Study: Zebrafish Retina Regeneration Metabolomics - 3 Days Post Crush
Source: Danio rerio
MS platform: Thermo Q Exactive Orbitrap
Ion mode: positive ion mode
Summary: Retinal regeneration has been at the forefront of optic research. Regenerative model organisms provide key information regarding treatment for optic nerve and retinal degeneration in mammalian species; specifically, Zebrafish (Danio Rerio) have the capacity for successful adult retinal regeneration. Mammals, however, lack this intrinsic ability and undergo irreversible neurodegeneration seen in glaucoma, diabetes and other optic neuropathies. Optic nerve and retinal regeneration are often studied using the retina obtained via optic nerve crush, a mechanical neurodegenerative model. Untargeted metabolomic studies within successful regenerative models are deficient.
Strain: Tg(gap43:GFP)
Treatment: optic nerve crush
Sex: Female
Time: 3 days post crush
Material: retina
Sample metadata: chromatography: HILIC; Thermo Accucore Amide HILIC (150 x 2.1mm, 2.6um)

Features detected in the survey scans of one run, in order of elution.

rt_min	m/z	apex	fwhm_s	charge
5.79	262.165	2.8e6	9	1
5.79	162.050	2.6e6	6	-
5.79	667.941	2.5e6	10	1
5.79	588.932	2.4e6	9	-
5.79	509.923	2.0e6	8	-
5.79	146.118	1.6e6	12	-
5.79	362.926	1.2e6	7	-
5.79	430.913	1.2e6	6	-
5.79	294.939	6.7e5	7	-
5.79	882.924	5.1e5	12	-
5.79	724.906	5.0e5	13	-
5.79	645.897	4.9e5	7	-
5.79	309.047	3.6e5	7	-
5.79	309.988	3.5e5	6	-
5.79	170.983	3.3e5	5	-
5.79	171.099	3.2e5	14	-
5.79	87.725	2.4e5	12	-
5.79	443.931	2.3e5	9	-
5.79	789.573	1.9e5	6	-
5.80	735.928	1.2e6	10	-
5.80	814.938	8.9e5	9	-
5.80	239.089	8.8e5	14	-
5.80	204.142	8.5e5	5	-
5.80	220.019	7.4e5	12	-
5.80	533.962	7.0e5	9	-
5.80	639.458	6.7e5	10	-
5.80	160.129	6.5e5	6	-
5.80	170.985	6.1e5	9	-
5.80	179.005	5.6e5	8	-
5.80	143.048	5.0e5	13	-
5.80	707.445	4.8e5	8	-
5.80	633.947	4.2e5	5	-
5.80	205.068	4.2e5	13	-
5.80	871.902	4.1e5	10	-
5.80	464.982	3.6e5	13	-
5.80	106.999	3.5e5	8	-
5.80	174.014	3.3e5	6	-
5.80	560.449	3.2e5	10	-
5.80	488.126	3.2e5	6	-
5.80	701.934	3.2e5	9	-
5.80	594.442	3.0e5	7	-
5.80	950.911	2.5e5	10	-
5.80	136.073	2.1e5	8	-
5.80	939.889	2.1e5	8	-
5.80	566.888	2.0e5	8	-
5.80	206.139	2.0e5	9	-
5.80	283.224	1.9e5	9	-
5.80	764.411	1.9e5	4	-
5.80	80.965	1.9e5	5	-
5.80	775.432	1.8e5	9	-
5.80	780.944	1.8e5	9	-
5.82	284.009	3.2e6	8	-
5.82	420.139	1.3e6	8	1
5.82	216.022	1.3e6	9	-
5.82	398.157	9.7e5	9	-
5.82	231.055	9.2e5	9	-
5.82	296.009	5.8e5	9	-
5.82	129.052	5.1e5	29	-
5.82	498.993	5.1e5	7	-
5.82	242.001	3.7e5	7	-
5.82	566.980	3.5e5	7	-
5.82	321.202	3.4e5	7	-
5.82	138.053	3.4e5	7	-
5.82	364.022	2.9e5	6	-
5.82	204.091	2.7e5	6	-
5.82	961.932	2.2e5	7	-
5.82	228.022	2.2e5	6	-
5.82	346.111	2.1e5	6	-
5.82	178.014	1.9e5	5	-
5.82	713.976	1.8e5	5	-
5.82	351.996	1.8e5	8	-
5.82	130.050	1.7e5	7	-
5.82	297.240	1.6e5	8	-
5.84	746.950	1.9e6	10	1
5.84	431.006	8.9e5	7	-
5.84	294.092	8.7e5	7	-
5.84	204.114	7.0e5	5	-
5.84	645.989	6.5e5	7	-
5.84	225.121	5.8e5	6	-
5.84	100.112	5.6e5	14	-
5.84	373.101	5.3e5	7	-
5.84	269.068	4.2e5	8	-
5.84	273.018	3.6e5	5	-
5.84	241.129	2.7e5	4	-
5.84	156.032	2.4e5	10	-
5.84	224.139	2.1e5	8	-
5.84	215.125	2.0e5	13	-
5.84	128.071	1.9e5	7	-
5.86	108.012	2.5e6	8	-
5.86	610.975	2.5e6	8	1
5.86	171.113	2.3e6	8	1
5.86	678.963	2.1e6	9	1
5.86	251.036	2.0e6	7	-
5.86	442.027	1.9e6	7	-
5.86	295.000	1.7e6	9	-
5.86	182.115	1.6e6	7	-
5.86	127.021	1.1e6	12	-
5.86	510.015	1.1e6	7	-
5.86	825.959	9.3e5	6	-
5.86	657.011	9.0e5	5	-
5.86	70.066	8.4e5	9	-
5.86	441.997	8.1e5	8	-
5.86	420.015	8.1e5	8	-
5.86	198.037	7.1e5	6	-
5.86	578.002	6.9e5	7	-
5.86	398.033	6.4e5	5	-
5.86	69.034	6.2e5	6	-
5.86	757.972	6.0e5	9	-
5.86	465.975	5.7e5	9	-
5.86	724.999	5.7e5	6	-
5.86	454.027	4.0e5	4	-
5.86	420.076	3.8e5	5	-
5.86	673.452	3.5e5	12	-
5.86	180.102	3.1e5	8	-
5.86	208.069	2.8e5	13	-
5.86	628.482	2.6e5	5	-
5.86	101.060	2.4e5	14	-
5.86	212.103	2.2e5	6	-
5.86	253.032	2.2e5	5	-
5.86	386.973	1.9e5	6	-
5.86	662.475	1.9e5	4	-
5.87	167.031	2.2e6	8	1
5.87	85.029	2.0e6	7	-
5.87	145.050	1.5e6	8	-
5.87	307.031	8.4e5	8	-
5.87	589.024	8.0e5	5	-
5.87	149.038	6.5e5	7	-
5.87	102.092	5.9e5	10	-
5.87	127.019	5.9e5	9	-
5.87	104.073	5.6e5	8	-
5.87	273.080	5.6e5	6	-
5.87	893.946	5.5e5	6	-
5.87	218.139	5.2e5	8	-
5.87	375.018	4.8e5	8	-
5.87	804.008	4.2e5	4	-
5.87	341.067	4.2e5	6	-
5.87	123.042	4.1e5	7	-
5.87	605.464	3.4e5	4	-
5.87	741.438	2.9e5	8	-
5.87	441.089	2.4e5	6	-
5.87	206.055	2.1e5	9	-
5.87	189.123	2.0e5	7	-
5.87	176.055	2.0e5	4	-
5.87	145.170	1.8e5	20	-
5.89	209.073	2.8e6	10	-
5.89	148.097	5.7e5	9	-
5.89	203.053	5.5e5	10	-
5.89	378.128	2.2e5	5	-
5.89	253.180	1.8e5	20	-
5.91	152.118	1.8e6	13	1
5.91	184.094	9.3e5	5	-
5.91	498.901	5.4e5	4	-
5.91	204.137	3.9e5	4	-
5.91	487.971	2.8e5	7	-
5.91	305.268	1.4e5	18	-
5.93	245.161	3.2e6	5	1
5.93	162.112	2.7e6	6	1
5.93	229.155	1.8e6	10	1
5.93	138.055	1.4e6	5	-
5.93	247.086	8.8e5	9	-
5.93	157.097	8.1e5	8	-
5.93	130.086	7.7e5	8	-
5.93	160.037	3.0e5	5	-
5.93	356.147	3.0e5	8	-
5.93	239.128	2.1e5	22	-
5.93	216.084	1.9e5	6	-
5.94	123.085	6.6e5	4	-
5.94	244.140	4.0e5	5	-
5.94	442.147	2.6e5	9	-
5.94	87.092	1.6e5	15	-
5.94	121.966	1.5e5	15	-
5.96	176.128	1.1e6	15	1
5.96	238.074	1.4e5	4	-
5.98	367.150	1.1e6	5	1
5.98	154.097	8.0e5	8	1
5.98	230.096	6.5e5	5	-
5.98	411.114	3.0e5	5	-
5.98	171.074	2.0e5	7	-
5.98	247.140	1.8e5	4	-
5.98	137.132	1.5e5	19	-
6.00	124.087	3.0e6	5	1
6.00	227.114	1.1e6	5	1
6.00	252.078	7.9e5	5	-
6.00	389.131	7.8e5	5	1
6.00	196.097	5.1e5	5	-
6.00	268.051	3.0e5	5	-
6.00	175.108	2.6e5	5	-
6.00	234.108	1.5e5	5	-
6.01	265.112	1.4e6	18	1
6.01	261.144	3.2e5	8	-
6.01	164.930	2.0e5	14	-
6.01	249.034	1.5e5	13	-
6.05	250.080	3.2e6	5	1
6.05	263.074	1.9e6	5	1
6.05	272.061	8.6e5	5	-
6.05	454.183	3.5e5	6	-
6.05	303.155	3.3e5	4	-
6.05	233.149	3.2e5	10	-
6.05	266.054	2.5e5	5	-
6.05	229.095	1.9e5	4	-
6.05	340.049	1.6e5	4	-
6.05	110.072	1.5e5	10	-
6.05	152.068	1.5e5	4	-
6.07	154.059	2.9e6	3	-
6.07	335.094	1.4e6	4	1
6.07	352.161	3.3e5	6	-
6.07	351.068	2.6e5	5	-
6.07	89.108	1.8e5	15	-
6.07	106.087	1.8e5	14	-
6.08	167.079	1.6e6	6	1
6.08	259.129	7.3e5	5	-
6.08	269.116	6.0e5	5	-
6.08	187.051	3.0e5	6	-
6.08	253.129	3.0e5	6	-
6.08	142.948	2.2e5	13	-
6.08	166.086	2.2e5	7	-
6.10	90.055	1.1e6	4	-
6.10	201.016	6.8e5	14	-
6.10	304.143	4.5e5	5	-
6.10	226.118	4.2e5	6	-
6.10	138.105	3.5e5	10	-
6.10	220.118	2.3e5	6	-
6.10	204.111	2.3e5	6	-
6.10	124.097	1.6e5	16	-
6.10	267.164	1.4e5	5	-
6.12	271.151	2.7e6	4	1
6.12	110.027	1.5e6	4	-
6.12	109.076	1.5e6	14	-
6.12	241.116	1.5e6	5	1
6.12	397.165	1.5e6	8	-
6.12	153.991	9.0e5	4	-
6.12	215.114	8.7e5	4	-
6.12	219.134	8.0e5	5	-
6.12	222.998	7.4e5	5	-
6.12	145.097	6.6e5	5	-
6.12	176.103	6.1e5	12	-
6.12	244.980	4.8e5	5	-
6.12	203.139	4.4e5	5	-
6.12	194.102	4.1e5	4	-
6.12	297.148	3.5e5	4	-
6.12	165.069	2.3e5	5	-
6.12	176.092	1.8e5	7	-
6.12	257.090	1.7e5	3	-
6.12	342.156	1.6e5	4	-
6.13	134.019	2.7e6	3	-
6.13	143.081	2.4e6	6	-
6.13	212.103	1.8e6	4	-
6.13	364.113	1.7e6	4	-
6.13	138.122	8.2e5	76	-
6.13	156.077	8.0e5	4	-
6.13	98.024	4.2e5	3	-
6.13	182.129	4.1e5	4	-
6.13	146.980	4.0e5	18	-
6.13	138.105	3.5e5	3	-
6.13	536.195	2.3e5	3	-
6.13	380.087	2.3e5	5	-
6.13	158.154	2.0e5	17	-
6.13	213.123	1.4e5	4	-
6.15	135.102	2.9e6	38	-
6.15	237.134	2.8e6	6	1
6.15	79.022	2.0e6	24	-
6.15	176.040	1.7e6	3	-
6.15	129.066	1.6e6	4	-
6.15	380.146	6.0e5	4	-
6.15	152.022	5.7e5	8	-
6.15	122.071	5.1e5	19	-
6.15	396.141	4.9e5	4	-
6.15	127.106	3.5e5	5	-
6.19	417.201	7.7e5	6	-
6.19	131.229	3.8e5	6	-
6.19	87.724	3.2e5	7	-
6.19	87.727	3.2e5	6	-
6.20	87.079	2.7e6	6	-
6.20	72.056	2.6e6	6	-
6.20	115.050	1.8e6	5	-
6.20	87.056	7.8e5	5	-
6.20	787.423	6.0e5	4	-
6.20	656.353	5.3e5	4	-
6.20	217.129	5.3e5	5	-
6.20	172.031	4.0e5	8	-
6.20	87.725	3.5e5	5	-
6.20	247.165	3.2e5	10	-
6.20	300.120	3.1e5	5	-
6.20	87.725	2.6e5	7	-
6.20	280.162	2.3e5	12	-
6.20	87.721	2.2e5	6	-
6.22	547.267	1.6e6	6	-
6.22	367.218	9.2e5	3	-
6.22	189.123	7.8e5	12	-
6.22	473.200	6.4e5	7	-
6.22	158.117	5.6e5	7	-
6.22	155.056	5.3e5	8	-
6.22	88.087	4.3e5	6	-
6.22	301.102	3.2e5	5	-
6.22	87.722	3.1e5	6	-
6.22	117.139	2.2e5	67	-
6.24	678.336	2.1e6	6	1
6.24	809.405	1.9e6	6	-
6.24	307.110	1.4e6	4	-
6.24	286.125	4.6e5	7	-
6.24	211.096	3.3e5	41	-
6.26	438.179	1.2e6	7	-
6.26	172.133	5.2e5	6	-
6.26	184.133	3.1e5	4	-
6.26	367.143	2.0e5	6	-
6.27	213.098	3.3e5	4	-
6.27	163.133	2.7e5	6	-
6.27	248.187	2.4e5	23	-
6.27	140.095	2.2e5	5	-
6.29	79.022	1.6e6	14	-
6.29	329.156	9.8e5	5	-
6.29	373.120	9.2e5	4	-
6.29	351.138	8.9e5	5	-
6.29	189.134	7.2e5	8	-
6.29	235.149	7.2e5	4	-
6.29	187.108	4.5e5	5	-
6.29	470.178	3.9e5	6	1
6.29	592.182	3.6e5	4	-
6.29	446.151	3.4e5	5	-
6.29	147.101	2.4e5	23	-
6.29	202.192	1.8e5	5	-
6.29	87.092	1.5e5	30	-
6.31	210.087	2.0e6	5	1
6.31	439.131	1.9e6	5	1
6.31	82.053	1.5e6	5	-
6.31	184.073	1.2e6	22	-
6.31	252.073	1.1e6	6	-
6.31	111.075	8.5e5	6	-
6.31	95.061	8.3e5	5	-
6.31	159.076	8.3e5	4	-
6.31	81.045	7.1e5	4	-
6.31	166.097	6.2e5	5	-
6.31	221.066	5.5e5	6	-
6.31	468.133	4.5e5	4	-
6.31	138.066	4.2e5	5	-
6.31	153.090	3.2e5	6	-
6.31	94.053	3.1e5	6	-
6.31	384.141	3.1e5	14	-
6.31	286.105	2.7e5	4	-
6.31	155.070	1.9e5	4	-
6.31	206.139	1.8e5	70	-
6.31	154.097	1.7e5	4	-
6.31	140.058	1.7e5	5	-
6.31	201.123	1.6e5	12	-
6.31	160.097	1.6e5	6	-
6.31	178.159	1.4e5	66	-
6.31	127.112	1.4e5	18	-
6.33	461.113	1.8e6	6	1
6.33	232.069	6.0e5	6	-
6.33	143.081	5.5e5	6	-
6.33	680.174	5.3e5	5	-
6.33	160.048	4.9e5	6	-
6.33	102.055	4.5e5	4	-
6.33	164.143	3.4e5	176	-
6.33	274.092	3.0e5	3	-
6.33	314.084	2.9e5	4	-
6.33	258.025	2.4e5	6	-
6.33	111.056	2.2e5	6	-
6.33	93.045	2.1e5	4	-
6.33	111.069	1.8e5	4	-
6.33	473.113	1.7e5	4	-
6.33	134.071	1.6e5	4	-
6.33	165.112	1.4e5	9	-
6.34	242.051	2.6e6	7	1
6.34	198.098	9.8e5	62	1
6.34	198.115	4.6e5	6	-
6.34	228.116	4.5e5	7	-
6.34	385.219	3.5e5	5	-
6.34	455.096	2.1e5	4	-
6.34	214.089	1.9e5	24	-
6.34	992.345	1.5e5	8	-
6.36	127.100	1.8e5	13	-
6.36	300.084	1.7e5	16	-
6.36	356.163	1.6e5	15	-
6.38	197.090	2.4e6	6	-
6.38	214.101	2.2e6	7	1
6.38	164.029	9.1e5	5	-
6.38	288.074	2.7e5	5	-
6.38	338.153	1.7e5	29	-
6.38	150.102	1.7e5	7	-
6.38	203.139	1.7e5	5	-
6.38	217.191	1.4e5	8	-
6.40	183.043	5.3e5	4	-
6.40	227.007	4.2e5	4	-
6.40	213.064	3.7e5	5	-
6.40	310.056	3.5e5	5	-
6.40	122.071	2.4e5	13	-
6.40	338.058	2.3e5	5	-
6.40	276.922	1.8e5	6	-
6.40	142.047	1.8e5	5	-
6.40	332.038	1.7e5	6	-
6.40	298.004	1.7e5	5	-
6.40	410.167	1.5e5	4	-
6.41	406.132	1.6e6	4	1
6.41	144.102	5.4e5	6	-
6.41	294.095	3.2e5	10	-
6.41	208.089	3.0e5	6	-
6.41	316.077	3.0e5	7	-
6.41	255.095	2.8e5	8	-
6.41	189.087	2.6e5	5	-
